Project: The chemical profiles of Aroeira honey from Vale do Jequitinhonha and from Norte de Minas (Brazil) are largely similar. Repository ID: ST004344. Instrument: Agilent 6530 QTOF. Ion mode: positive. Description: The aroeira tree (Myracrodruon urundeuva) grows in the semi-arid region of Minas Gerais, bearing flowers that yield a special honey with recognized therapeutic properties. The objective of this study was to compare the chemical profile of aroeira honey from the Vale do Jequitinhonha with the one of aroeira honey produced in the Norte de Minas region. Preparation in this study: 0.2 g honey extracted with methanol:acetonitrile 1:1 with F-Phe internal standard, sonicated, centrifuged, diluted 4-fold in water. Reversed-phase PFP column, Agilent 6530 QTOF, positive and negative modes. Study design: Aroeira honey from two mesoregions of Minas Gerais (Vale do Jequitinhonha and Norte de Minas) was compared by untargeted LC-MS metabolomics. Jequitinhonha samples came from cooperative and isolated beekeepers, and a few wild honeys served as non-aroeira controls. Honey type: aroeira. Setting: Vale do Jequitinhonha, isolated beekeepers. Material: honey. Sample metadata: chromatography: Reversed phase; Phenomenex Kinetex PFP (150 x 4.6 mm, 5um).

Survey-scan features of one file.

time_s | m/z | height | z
629 | 353.156 | 1.1e3 | -
629 | 183.092 | 2.6e3 | -
629 | 139.006 | 1.1e3 | -
629 | 455.182 | 1.0e3 | -
630 | 335.101 | 2.0e3 | -
630 | 104.107 | 9.7e2 | -
630 | 179.143 | 2.8e3 | -
630 | 200.060 | 2.1e3 | -
630 | 374.195 | 1.4e3 | -
630 | 333.189 | 1.3e3 | -
630 | 377.215 | 1.2e3 | -
631 | 197.050 | 3.2e3 | -
631 | 309.123 | 1.2e3 | -
631 | 388.131 | 1.2e3 | -
631 | 459.189 | 1.0e3 | -
631 | 209.116 | 3.8e3 | 1
631 | 209.153 | 2.2e3 | -
631 | 249.148 | 1.4e3 | -
631 | 341.267 | 1.2e3 | -
632 | 261.128 | 2.3e3 | -
632 | 116.931 | 1.4e3 | -
632 | 128.952 | 1.3e3 | -
632 | 339.138 | 1.1e3 | -
632 | 125.096 | 1.0e3 | -
632 | 303.177 | 2.0e3 | -
632 | 150.112 | 1.7e3 | -
632 | 311.137 | 1.3e3 | -
632 | 167.035 | 1.3e3 | -
633 | 355.127 | 1.9e3 | -
633 | 289.156 | 1.1e3 | -
633 | 323.139 | 1.7e3 | 1
633 | 150.126 | 1.3e3 | -
633 | 131.086 | 1.3e3 | -
633 | 207.034 | 1.1e3 | -
633 | 265.028 | 9.8e2 | -
634 | 199.064 | 1.8e3 | -
634 | 269.130 | 1.0e3 | -
634 | 223.063 | 1.0e3 | -
634 | 152.904 | 1.0e3 | -
635 | 477.205 | 2.0e3 | -
635 | 111.044 | 1.8e3 | -
635 | 317.119 | 1.7e3 | -
635 | 409.111 | 1.1e3 | -
636 | 173.081 | 3.6e3 | -
636 | 281.093 | 1.4e3 | -
636 | 165.089 | 1.2e3 | -
636 | 134.096 | 9.7e2 | -
636 | 217.106 | 2.2e3 | -
636 | 382.148 | 1.5e3 | -
636 | 305.155 | 1.4e3 | -
636 | 289.124 | 1.2e3 | -
637 | 339.134 | 3.5e3 | -
637 | 150.126 | 1.9e3 | -
637 | 165.056 | 1.7e3 | -
637 | 205.017 | 2.2e3 | -
637 | 267.115 | 1.6e3 | -
637 | 193.123 | 1.1e3 | -
637 | 443.249 | 9.8e2 | -
638 | 150.091 | 1.9e3 | -
638 | 251.023 | 1.9e3 | -
638 | 460.276 | 1.9e3 | -
638 | 133.101 | 1.5e3 | -
638 | 280.097 | 1.2e3 | -
638 | 371.129 | 2.2e3 | -
638 | 150.128 | 1.6e3 | -
639 | 307.109 | 1.1e3 | -
639 | 243.940 | 1.1e3 | -
639 | 151.111 | 9.7e2 | -
639 | 517.225 | 2.5e3 | -
639 | 122.132 | 1.2e3 | -
639 | 153.136 | 1.1e3 | -
640 | 123.117 | 1.5e3 | -
640 | 279.160 | 1.2e3 | -
640 | 111.087 | 1.1e3 | -
640 | 289.128 | 1.0e3 | -
640 | 186.151 | 1.2e3 | -
640 | 213.067 | 1.1e3 | -
641 | 335.103 | 2.7e3 | -
641 | 273.095 | 1.0e3 | -
641 | 333.154 | 2.2e3 | -
641 | 570.313 | 2.0e3 | -
641 | 263.090 | 1.8e3 | -
641 | 479.210 | 1.2e3 | -
642 | 109.066 | 3.3e3 | -
642 | 135.044 | 3.3e3 | -
642 | 314.130 | 2.6e3 | -
642 | 564.360 | 1.4e3 | -
642 | 348.085 | 1.3e3 | -
642 | 203.085 | 1.1e3 | -
642 | 369.067 | 1.0e3 | -
642 | 261.126 | 2.3e3 | -
642 | 234.146 | 1.6e3 | -
642 | 383.123 | 1.4e3 | -
642 | 361.145 | 1.4e3 | -
642 | 108.058 | 1.3e3 | -
642 | 105.035 | 1.2e3 | -
642 | 245.080 | 1.1e3 | -
642 | 255.026 | 1.0e3 | -
642 | 429.238 | 9.7e2 | -
643 | 151.075 | 3.3e3 | -
643 | 219.060 | 3.1e3 | -
643 | 174.091 | 2.6e3 | -
643 | 135.081 | 2.3e3 | -
643 | 134.072 | 2.2e3 | -
643 | 119.049 | 1.9e3 | -
643 | 109.012 | 1.8e3 | -
643 | 350.110 | 1.5e3 | -
643 | 315.148 | 1.3e3 | -
643 | 441.296 | 1.2e3 | -
643 | 180.146 | 1.1e3 | -
643 | 453.082 | 1.1e3 | -
643 | 297.008 | 9.8e2 | -
643 | 281.035 | 3.5e3 | -
643 | 265.055 | 3.0e3 | 1
643 | 179.070 | 2.3e3 | -
643 | 333.005 | 2.2e3 | -
643 | 161.061 | 2.2e3 | -
643 | 369.149 | 2.2e3 | 1
643 | 244.942 | 2.1e3 | -
643 | 324.137 | 1.9e3 | -
643 | 371.165 | 1.9e3 | -
643 | 149.061 | 1.7e3 | -
643 | 348.122 | 1.3e3 | -
643 | 103.054 | 1.3e3 | -
643 | 190.051 | 1.3e3 | -
643 | 126.968 | 1.2e3 | -
643 | 309.120 | 1.1e3 | -
643 | 163.039 | 1.0e3 | -
644 | 107.050 | 1.8e3 | -
644 | 365.108 | 1.6e3 | -
644 | 317.123 | 1.5e3 | -
644 | 213.047 | 1.3e3 | -
644 | 256.110 | 1.3e3 | -
644 | 110.071 | 1.2e3 | -
644 | 354.987 | 1.0e3 | -
644 | 189.066 | 2.7e3 | -
644 | 118.041 | 1.8e3 | -
644 | 211.026 | 1.3e3 | -
644 | 303.144 | 1.1e3 | -
645 | 213.044 | 1.4e3 | -
645 | 283.108 | 3.0e3 | 1
645 | 267.113 | 1.4e3 | -
645 | 583.289 | 1.0e3 | -
645 | 114.065 | 1.0e3 | -
646 | 158.060 | 2.4e3 | -
646 | 371.125 | 2.3e3 | -
646 | 176.071 | 1.7e3 | -
646 | 223.093 | 1.5e3 | -
646 | 227.112 | 1.2e3 | -
646 | 348.170 | 1.1e3 | -
646 | 369.063 | 1.0e3 | -
646 | 118.065 | 2.8e3 | -
646 | 353.155 | 1.4e3 | -
646 | 127.073 | 1.3e3 | -
646 | 373.185 | 9.6e2 | -
647 | 137.096 | 1.3e3 | -
647 | 349.177 | 1.3e3 | -
647 | 446.799 | 1.0e3 | -
647 | 339.139 | 9.8e2 | -
647 | 261.123 | 2.4e3 | -
647 | 150.111 | 1.8e3 | -
647 | 267.116 | 1.4e3 | -
648 | 248.108 | 1.4e3 | -
648 | 305.159 | 1.3e3 | -
648 | 239.122 | 9.9e2 | -
648 | 145.076 | 2.6e3 | -
648 | 165.055 | 1.8e3 | -
648 | 128.144 | 1.0e3 | -
649 | 139.075 | 1.3e3 | -
649 | 234.149 | 1.1e3 | -
649 | 233.135 | 1.0e3 | -
649 | 147.079 | 1.0e3 | -
650 | 105.070 | 2.9e3 | -
650 | 135.116 | 1.2e3 | -
650 | 128.949 | 1.2e3 | -
650 | 187.110 | 1.1e3 | -
650 | 133.099 | 1.1e3 | -
650 | 111.082 | 1.9e3 | -
650 | 400.218 | 1.8e3 | -
650 | 125.096 | 1.1e3 | -
650 | 177.126 | 1.1e3 | -
650 | 112.007 | 9.4e2 | -
651 | 279.161 | 1.4e3 | -
651 | 271.115 | 2.7e3 | -
651 | 150.121 | 1.9e3 | -
651 | 265.023 | 1.4e3 | -
651 | 303.181 | 9.8e2 | -
652 | 278.082 | 1.9e3 | -
652 | 116.932 | 1.1e3 | -
652 | 311.138 | 9.8e2 | -
652 | 352.213 | 1.9e3 | -
652 | 109.075 | 1.8e3 | -
652 | 273.172 | 1.5e3 | -
652 | 265.105 | 1.2e3 | -
652 | 363.171 | 1.2e3 | -
652 | 348.090 | 1.0e3 | -
652 | 149.097 | 1.0e3 | -
653 | 439.187 | 2.4e3 | 1
653 | 309.124 | 1.5e3 | -
653 | 244.124 | 1.0e3 | -
